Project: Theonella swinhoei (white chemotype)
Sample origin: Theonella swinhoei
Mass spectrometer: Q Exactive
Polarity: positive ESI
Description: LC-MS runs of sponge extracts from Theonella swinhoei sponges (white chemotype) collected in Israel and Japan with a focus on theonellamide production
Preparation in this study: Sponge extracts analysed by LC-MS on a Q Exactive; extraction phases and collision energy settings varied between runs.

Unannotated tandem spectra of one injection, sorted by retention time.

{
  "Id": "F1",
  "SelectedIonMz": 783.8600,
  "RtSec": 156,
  "peakList": [[218.9839, 100], [219.9857, 40], [220.9827, 19], [240.9536, 16], [258.9636, 54], [259.9650, 17], [332.9641, 47], [372.9455, 68], [373.9466, 43], [374.9427, 42]]
}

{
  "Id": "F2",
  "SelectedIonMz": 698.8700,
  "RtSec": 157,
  "peakList": [[218.9841, 100], [219.9845, 23], [220.9816, 29], [258.9635, 42], [260.9631, 19], [332.9630, 21], [372.9437, 59], [373.9463, 44], [374.9413, 59], [472.9150, 22]]
}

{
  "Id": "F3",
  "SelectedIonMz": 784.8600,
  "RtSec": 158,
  "peakList": [[218.9838, 100], [219.9845, 39], [240.9530, 44], [258.9632, 83], [259.9648, 39], [260.9617, 50], [332.9635, 43], [333.9643, 35], [372.9439, 63], [374.9427, 54]]
}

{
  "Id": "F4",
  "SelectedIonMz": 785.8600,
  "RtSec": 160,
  "peakList": [[218.9833, 78], [220.9828, 16], [240.9539, 16], [258.9637, 100], [259.9651, 42], [260.9625, 56], [332.9646, 36], [372.9441, 57], [373.9452, 41], [374.9427, 62]]
}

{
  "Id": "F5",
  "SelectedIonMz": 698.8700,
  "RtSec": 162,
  "peakList": [[218.9839, 100], [219.9846, 33], [220.9821, 30], [258.9633, 47], [332.9633, 37], [372.9429, 79], [373.9452, 47], [374.9430, 76], [375.9422, 23], [472.9115, 21]]
}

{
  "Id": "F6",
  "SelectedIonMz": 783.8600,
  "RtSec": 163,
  "peakList": [[218.9837, 76], [220.9818, 36], [258.9637, 100], [259.9638, 34], [260.9629, 31], [332.9648, 47], [334.9622, 30], [372.9440, 75], [373.9464, 53], [374.9427, 45]]
}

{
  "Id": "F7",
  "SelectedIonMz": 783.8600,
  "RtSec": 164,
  "peakList": [[218.9836, 37], [240.9532, 28], [258.9636, 100], [259.9657, 29], [260.9613, 25], [372.9430, 49], [373.9460, 29], [374.9425, 28], [526.9097, 18], [528.9029, 14]]
}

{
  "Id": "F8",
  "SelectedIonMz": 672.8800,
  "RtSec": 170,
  "peakList": [[69.0811, 4], [90.9773, 100], [92.1128, 14], [106.9508, 10], [117.1117, 5], [174.7911, 6], [221.0705, 5], [378.1486, 6], [399.0023, 6]]
}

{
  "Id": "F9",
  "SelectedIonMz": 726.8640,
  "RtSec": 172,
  "peakList": [[80.9484, 25], [90.9774, 100], [96.9223, 24], [112.8961, 13], [114.8931, 8], [120.0037, 28], [122.9249, 11], [135.9771, 11], [169.9866, 12], [204.9579, 6]]
}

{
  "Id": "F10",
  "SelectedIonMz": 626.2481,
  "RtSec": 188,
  "peakList": [[60.0816, 33], [92.1129, 9], [127.0328, 85], [128.0356, 7], [168.0690, 6], [182.0595, 6], [184.0914, 5], [186.1063, 100], [220.0199, 5], [230.0963, 40]]
}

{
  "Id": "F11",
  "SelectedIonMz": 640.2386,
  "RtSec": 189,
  "peakList": [[60.0817, 35], [68.9593, 5], [92.1122, 31], [127.0330, 87], [168.0694, 12], [186.1062, 100], [230.0957, 40], [315.7722, 7], [492.8393, 6], [587.5385, 7]]
}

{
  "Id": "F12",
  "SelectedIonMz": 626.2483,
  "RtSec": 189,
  "peakList": [[60.0817, 40], [92.1054, 10], [127.0329, 96], [186.1065, 100], [187.1100, 9], [230.0958, 46], [249.1047, 5], [511.1051, 5]]
}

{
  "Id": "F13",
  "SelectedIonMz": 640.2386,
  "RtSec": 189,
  "peakList": [[60.0816, 35], [127.0327, 84], [129.8705, 5], [168.0697, 5], [186.1063, 100], [187.1099, 6], [230.0959, 37]]
}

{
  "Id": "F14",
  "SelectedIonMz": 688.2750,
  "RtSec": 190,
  "peakList": [[60.0816, 33], [118.0284, 6], [127.0326, 92], [186.1060, 100], [230.0980, 51], [549.0024, 7]]
}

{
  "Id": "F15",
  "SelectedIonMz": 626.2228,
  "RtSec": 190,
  "peakList": [[60.0816, 35], [69.0579, 5], [127.0328, 90], [168.0693, 5], [186.1064, 100], [230.0959, 38], [361.0759, 5], [448.2932, 5], [523.4203, 4], [544.3959, 6]]
}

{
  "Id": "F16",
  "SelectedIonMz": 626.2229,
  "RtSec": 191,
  "peakList": [[60.0816, 31], [92.1122, 15], [127.0328, 87], [186.1059, 100], [187.1084, 7], [207.0799, 5], [230.0956, 41], [354.4088, 5], [414.3651, 5], [422.4551, 5]]
}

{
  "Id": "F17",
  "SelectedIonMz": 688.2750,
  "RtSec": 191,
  "peakList": [[60.0817, 41], [72.9511, 6], [127.0328, 100], [186.1059, 96], [187.1085, 11], [230.0955, 46], [349.8661, 6], [469.6510, 6]]
}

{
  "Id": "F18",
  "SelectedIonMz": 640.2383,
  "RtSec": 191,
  "peakList": [[60.0816, 38], [83.1160, 4], [83.9415, 3], [92.1123, 11], [127.0329, 78], [186.1062, 100], [187.1089, 4], [196.0759, 4], [230.0966, 42], [278.0325, 4]]
}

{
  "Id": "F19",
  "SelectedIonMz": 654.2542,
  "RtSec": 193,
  "peakList": [[60.0816, 34], [127.0327, 99], [141.9610, 7], [168.0443, 10], [186.1062, 100], [196.0750, 27], [230.0968, 50], [428.2545, 7]]
}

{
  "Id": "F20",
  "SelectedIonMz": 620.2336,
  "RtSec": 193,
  "peakList": [[60.0817, 44], [100.0226, 3], [127.0328, 100], [141.0480, 11], [186.1062, 91], [187.1088, 5], [195.8142, 2], [196.0750, 24], [229.1203, 3], [230.0961, 27]]
}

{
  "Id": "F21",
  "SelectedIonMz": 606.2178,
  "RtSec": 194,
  "peakList": [[60.0816, 10], [126.0223, 19], [127.0328, 18], [137.0459, 9], [141.0484, 16], [172.9990, 8], [186.1057, 16], [196.0752, 100], [201.0307, 24], [218.0575, 36]]
}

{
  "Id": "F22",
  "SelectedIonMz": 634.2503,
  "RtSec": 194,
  "peakList": [[60.0817, 27], [92.1046, 5], [126.0225, 4], [137.0460, 10], [141.0482, 100], [142.0515, 5], [185.0383, 20], [196.0750, 54], [198.0716, 4], [200.1211, 17]]
}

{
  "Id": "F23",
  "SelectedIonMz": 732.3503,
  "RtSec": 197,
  "peakList": [[64.9818, 8], [70.0660, 11], [167.0929, 100], [196.0755, 11], [207.2521, 7], [384.8389, 8], [398.9934, 9]]
}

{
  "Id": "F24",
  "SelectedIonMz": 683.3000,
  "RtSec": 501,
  "peakList": [[74.8813, 5], [136.0617, 7], [147.1671, 6], [160.1002, 6], [173.1075, 100], [174.1148, 11], [175.1236, 36], [308.1611, 23], [393.0180, 7], [587.2424, 6]]
}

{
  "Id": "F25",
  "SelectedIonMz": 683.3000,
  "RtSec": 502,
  "peakList": [[121.9333, 6], [136.0620, 10], [160.0992, 8], [161.1071, 11], [173.1075, 100], [174.1145, 15], [175.1232, 54], [245.3048, 6], [308.1624, 26]]
}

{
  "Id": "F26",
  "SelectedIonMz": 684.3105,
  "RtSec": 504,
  "peakList": [[90.0540, 7], [92.1127, 24], [173.1075, 100], [174.1121, 12], [175.1228, 61], [289.0783, 7], [308.1635, 13], [313.1551, 9], [547.4067, 6], [632.1693, 7]]
}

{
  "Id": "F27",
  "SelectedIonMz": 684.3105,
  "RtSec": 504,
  "peakList": [[92.1048, 10], [160.0995, 12], [163.1227, 7], [173.1077, 100], [174.1129, 11], [175.1235, 53], [187.1238, 11], [297.1805, 8], [308.1633, 20], [588.4735, 6]]
}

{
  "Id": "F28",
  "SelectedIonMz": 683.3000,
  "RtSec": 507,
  "peakList": [[92.1059, 10], [161.1071, 6], [173.1075, 100], [174.1127, 9], [175.1234, 44], [187.1226, 7], [213.1380, 8], [308.1620, 23], [449.7987, 6], [494.4757, 6]]
}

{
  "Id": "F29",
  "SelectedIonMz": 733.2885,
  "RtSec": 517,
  "peakList": [[70.0661, 24], [120.0812, 14], [138.0915, 53], [148.0768, 10], [167.0931, 100], [168.0960, 33], [302.1505, 10], [411.2903, 8], [487.1591, 8], [585.4406, 9]]
}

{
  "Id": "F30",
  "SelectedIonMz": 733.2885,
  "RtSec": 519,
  "peakList": [[70.0660, 16], [107.0496, 2], [120.0809, 5], [138.0915, 16], [148.0755, 4], [167.0930, 100], [168.0968, 8], [348.1550, 4]]
}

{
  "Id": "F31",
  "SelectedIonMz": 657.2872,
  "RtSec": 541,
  "peakList": [[92.1047, 15], [118.0742, 6], [161.1075, 100], [162.1135, 14], [163.1224, 10], [555.4490, 6], [593.7463, 5]]
}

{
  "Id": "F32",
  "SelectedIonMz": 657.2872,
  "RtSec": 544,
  "peakList": [[92.1120, 17], [114.1236, 6], [136.0617, 7], [161.1074, 100], [162.1149, 34], [163.1214, 7], [187.1230, 6], [225.1382, 8], [242.1411, 17], [275.1046, 6]]
}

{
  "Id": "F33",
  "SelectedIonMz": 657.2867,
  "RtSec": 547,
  "peakList": [[136.0616, 5], [161.1076, 100], [162.1155, 32], [163.1228, 21], [187.1231, 20], [225.1389, 14], [228.1129, 5], [241.1325, 5], [242.1417, 17], [301.1534, 5]]
}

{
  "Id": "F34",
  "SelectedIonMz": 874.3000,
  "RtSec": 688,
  "peakList": [[165.0701, 69], [166.0779, 100], [167.0813, 16], [181.1014, 78], [182.1050, 12], [191.0858, 22], [194.0729, 35], [209.0964, 63], [210.0998, 11], [338.1455, 14]]
}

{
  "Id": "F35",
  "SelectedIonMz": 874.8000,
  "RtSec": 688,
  "peakList": [[165.0701, 73], [166.0778, 100], [167.0813, 15], [181.1013, 78], [182.1049, 12], [191.0856, 20], [194.0728, 33], [209.0963, 61], [210.0998, 11], [338.1459, 14]]
}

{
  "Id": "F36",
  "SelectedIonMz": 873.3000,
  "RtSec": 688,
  "peakList": [[165.0702, 72], [166.0779, 100], [167.0814, 14], [181.1014, 83], [182.1050, 11], [191.0856, 22], [194.0729, 34], [209.0963, 67], [219.0919, 11], [338.1462, 13]]
}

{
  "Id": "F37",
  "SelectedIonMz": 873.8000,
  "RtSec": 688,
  "peakList": [[165.0701, 72], [166.0779, 100], [167.0814, 15], [181.1014, 79], [182.1049, 12], [191.0857, 21], [194.0729, 31], [209.0963, 60], [210.0997, 10], [338.1458, 14]]
}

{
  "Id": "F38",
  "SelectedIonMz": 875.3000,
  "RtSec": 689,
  "peakList": [[165.0702, 74], [166.0778, 100], [167.0815, 16], [181.1014, 74], [182.1050, 13], [191.0857, 22], [194.0729, 33], [209.0963, 60], [210.0998, 13], [338.1459, 14]]
}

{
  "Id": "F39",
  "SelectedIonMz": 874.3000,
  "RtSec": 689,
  "peakList": [[165.0701, 72], [166.0778, 100], [167.0814, 16], [181.1013, 78], [182.1048, 13], [191.0855, 21], [194.0728, 35], [209.0963, 62], [214.0049, 10], [338.1459, 14]]
}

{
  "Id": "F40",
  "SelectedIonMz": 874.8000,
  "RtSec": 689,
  "peakList": [[165.0701, 74], [166.0779, 100], [167.0813, 16], [181.1013, 80], [182.1050, 12], [191.0857, 22], [194.0728, 33], [209.0963, 59], [219.0915, 11], [338.1458, 13]]
}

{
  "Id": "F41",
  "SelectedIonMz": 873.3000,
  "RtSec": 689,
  "peakList": [[165.0701, 71], [166.0779, 100], [167.0817, 12], [181.1013, 82], [182.1049, 13], [191.0856, 24], [194.0728, 35], [209.0963, 63], [219.0920, 11], [338.1457, 12]]
}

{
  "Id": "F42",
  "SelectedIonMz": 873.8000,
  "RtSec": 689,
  "peakList": [[165.0701, 70], [166.0779, 100], [167.0812, 14], [181.1013, 82], [182.1047, 12], [191.0856, 23], [194.0728, 36], [209.0963, 68], [210.0998, 12], [338.1460, 12]]
}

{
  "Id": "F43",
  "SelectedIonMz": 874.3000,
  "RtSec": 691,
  "peakList": [[165.0701, 73], [166.0779, 100], [167.0814, 16], [181.1014, 79], [182.1048, 12], [191.0857, 22], [194.0729, 33], [209.0964, 61], [210.0997, 12], [338.1459, 15]]
}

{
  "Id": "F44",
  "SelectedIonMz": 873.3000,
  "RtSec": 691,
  "peakList": [[165.0702, 68], [166.0779, 100], [167.0816, 13], [181.1014, 75], [182.1052, 11], [191.0858, 20], [194.0729, 34], [209.0963, 64], [219.0918, 11], [338.1456, 14]]
}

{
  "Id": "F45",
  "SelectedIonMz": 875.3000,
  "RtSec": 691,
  "peakList": [[165.0701, 75], [166.0779, 100], [167.0813, 15], [181.1013, 79], [182.1050, 13], [191.0858, 21], [194.0730, 35], [209.0963, 59], [210.1000, 12], [338.1464, 13]]
}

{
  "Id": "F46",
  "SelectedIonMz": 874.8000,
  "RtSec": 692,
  "peakList": [[165.0701, 78], [166.0778, 100], [167.0812, 17], [181.1013, 83], [182.1050, 14], [191.0856, 21], [194.0729, 35], [209.0963, 66], [210.0998, 12], [338.1460, 14]]
}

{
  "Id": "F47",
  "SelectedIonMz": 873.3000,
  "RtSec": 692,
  "peakList": [[165.0700, 69], [166.0778, 100], [167.0812, 12], [181.1013, 78], [182.1048, 11], [191.0855, 22], [194.0727, 34], [209.0962, 64], [219.0917, 11], [338.1457, 13]]
}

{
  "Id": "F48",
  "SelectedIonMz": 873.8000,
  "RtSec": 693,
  "peakList": [[165.0701, 73], [166.0778, 100], [167.0814, 14], [181.1013, 81], [182.1049, 12], [191.0857, 23], [194.0729, 35], [209.0963, 66], [210.0999, 11], [338.1460, 14]]
}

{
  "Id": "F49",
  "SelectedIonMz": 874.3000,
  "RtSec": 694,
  "peakList": [[165.0701, 70], [166.0779, 100], [167.0813, 16], [181.1014, 81], [182.1049, 13], [191.0856, 24], [194.0729, 35], [209.0963, 66], [210.0999, 10], [338.1460, 15]]
}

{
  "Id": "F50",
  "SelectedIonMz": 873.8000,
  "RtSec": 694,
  "peakList": [[165.0701, 70], [166.0778, 100], [167.0813, 13], [179.0851, 10], [181.1013, 80], [182.1049, 12], [191.0856, 22], [194.0729, 33], [209.0962, 64], [338.1458, 13]]
}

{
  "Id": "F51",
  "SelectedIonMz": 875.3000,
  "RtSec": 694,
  "peakList": [[165.0701, 81], [166.0779, 100], [167.0812, 16], [181.1014, 80], [182.1048, 13], [191.0855, 23], [194.0729, 37], [209.0963, 64], [210.1001, 13], [338.1456, 14]]
}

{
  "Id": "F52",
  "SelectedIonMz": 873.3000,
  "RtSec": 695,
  "peakList": [[165.0701, 74], [166.0779, 100], [167.0816, 14], [181.1013, 88], [191.0857, 22], [194.0729, 37], [209.0963, 70], [214.0054, 11], [219.0914, 10], [338.1455, 13]]
}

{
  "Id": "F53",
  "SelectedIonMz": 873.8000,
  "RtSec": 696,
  "peakList": [[165.0702, 76], [166.0779, 100], [167.0812, 13], [181.1014, 82], [182.1050, 13], [191.0859, 22], [194.0729, 35], [209.0964, 62], [210.0998, 11], [338.1459, 14]]
}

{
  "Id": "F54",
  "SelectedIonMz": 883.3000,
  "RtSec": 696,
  "peakList": [[165.0701, 74], [166.0780, 100], [167.0814, 13], [181.1014, 86], [182.1049, 15], [191.0856, 26], [194.0730, 39], [209.0963, 64], [214.0050, 14], [338.1463, 15]]
}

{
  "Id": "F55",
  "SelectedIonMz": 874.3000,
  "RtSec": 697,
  "peakList": [[165.0701, 77], [166.0780, 100], [167.0814, 17], [181.1013, 86], [182.1051, 12], [191.0856, 25], [194.0729, 38], [209.0963, 68], [210.0997, 13], [338.1458, 13]]
}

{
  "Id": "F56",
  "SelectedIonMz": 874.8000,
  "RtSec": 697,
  "peakList": [[165.0701, 69], [166.0779, 100], [167.0813, 17], [179.0858, 12], [181.1013, 79], [182.1052, 14], [191.0856, 22], [194.0728, 37], [209.0963, 62], [338.1449, 12]]
}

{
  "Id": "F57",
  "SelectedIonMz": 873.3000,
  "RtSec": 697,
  "peakList": [[165.0701, 74], [166.0779, 100], [167.0815, 13], [179.0855, 11], [181.1014, 85], [191.0857, 23], [194.0728, 35], [209.0964, 65], [212.0069, 12], [338.1463, 11]]
}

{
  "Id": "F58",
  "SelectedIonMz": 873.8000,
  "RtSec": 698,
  "peakList": [[165.0701, 74], [166.0780, 100], [167.0814, 15], [181.1015, 88], [182.1051, 13], [191.0860, 22], [194.0730, 39], [209.0965, 69], [219.0917, 11], [338.1457, 11]]
}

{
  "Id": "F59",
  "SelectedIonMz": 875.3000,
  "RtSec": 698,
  "peakList": [[165.0701, 80], [166.0779, 100], [167.0815, 18], [181.1014, 88], [182.1051, 14], [191.0856, 25], [194.0728, 37], [209.0964, 70], [219.0916, 13], [338.1459, 15]]
}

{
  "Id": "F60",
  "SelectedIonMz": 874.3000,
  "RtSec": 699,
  "peakList": [[165.0702, 75], [166.0780, 100], [167.0813, 15], [179.0859, 12], [181.1013, 82], [182.1048, 15], [191.0856, 23], [194.0728, 39], [209.0964, 63], [210.0997, 12]]
}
